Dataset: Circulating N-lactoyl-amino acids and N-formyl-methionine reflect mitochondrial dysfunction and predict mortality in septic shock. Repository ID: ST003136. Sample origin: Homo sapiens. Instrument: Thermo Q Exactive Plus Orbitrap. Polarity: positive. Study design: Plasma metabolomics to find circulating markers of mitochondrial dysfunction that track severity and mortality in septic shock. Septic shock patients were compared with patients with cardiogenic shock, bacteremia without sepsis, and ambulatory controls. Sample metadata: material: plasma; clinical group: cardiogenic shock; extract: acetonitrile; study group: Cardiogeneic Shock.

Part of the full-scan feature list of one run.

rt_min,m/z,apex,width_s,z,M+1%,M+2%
7.58,203.150,9.5e6,13,1,9,-
7.72,128.953,2.3e6,45,-,-,-
7.89,122.081,8.5e5,78,-,-,-
7.98,189.134,4.1e6,14,1,8,-
8.11,176.122,5.0e6,19,1,1,-
8.11,176.116,1.1e6,22,1,6,-
8.11,197.101,8.6e5,15,-,-,-
8.13,130.097,1.7e6,16,1,6,-
8.13,127.098,8.8e5,10,1,6,-
8.17,161.128,6.4e6,6,1,7,1
8.17,84.081,2.6e6,6,1,6,-
8.17,169.095,1.2e6,6,1,6,-
8.19,175.119,7.3e7,19,-,-,-
8.21,191.076,1.6e6,17,1,7,-
8.21,118.086,1.2e6,10,-,-,-
8.23,147.113,1.8e7,17,1,0,-
8.23,130.086,8.9e6,17,1,7,-
8.23,189.160,6.5e6,10,1,9,-
8.23,116.071,4.7e6,41,1,6,1
8.23,84.081,2.9e6,14,1,6,-
8.23,169.095,1.3e6,11,1,6,-
8.23,148.116,1.2e6,17,1,3,-
8.23,102.091,1.0e6,22,1,7,-
8.26,133.097,4.4e6,41,1,5,1
8.26,115.087,1.2e6,41,-,-,-
8.36,156.077,1.1e6,16,-,-,-
8.51,175.144,2.0e6,4,-,-,-
8.51,128.953,9.4e5,29,-,-,-
8.58,175.144,3.1e6,10,1,9,-
8.71,156.077,1.1e6,21,-,-,-
9.14,315.080,6.8e6,52,1,11,2
9.14,346.009,3.8e6,65,1,11,2
9.14,147.113,1.2e6,38,-,-,-
9.14,367.991,1.2e6,74,1,11,-
9.14,118.086,1.1e6,32,-,-,-
9.82,118.086,1.1e6,40,-,-,-
10.98,118.086,1.1e6,108,-,-,-
12.28,118.086,1.0e6,36,-,-,-
13.05,118.086,9.3e5,18,-,-,-
13.08,155.974,1.2e6,18,-,-,-
13.25,155.974,1.3e6,8,-,-,-
13.34,155.974,1.4e6,7,-,-,-
13.49,155.974,1.5e6,16,1,2,-
13.51,118.086,1.0e6,30,-,-,-
13.69,155.974,1.4e6,5,-,-,-
13.84,155.974,1.5e6,20,1,4,-
14.04,208.991,8.5e5,77,-,-,-
14.13,239.001,1.1e6,84,-,-,-
14.15,118.086,1.1e6,54,-,-,-
14.26,122.081,1.1e6,428,-,-,-
14.28,276.196,8.7e5,8,1,18,-
14.76,256.300,4.0e6,10,1,18,1
14.80,88.076,1.2e6,423,-,-,-
15.09,130.159,2.4e6,7,1,8,-
15.09,88.076,1.4e6,9,-,-,-
15.22,88.076,1.2e6,17,-,-,-
15.46,98.071,3.8e7,5,-,-,-
15.46,125.084,7.5e6,4,-,-,-
15.46,107.060,1.5e6,5,-,-,-
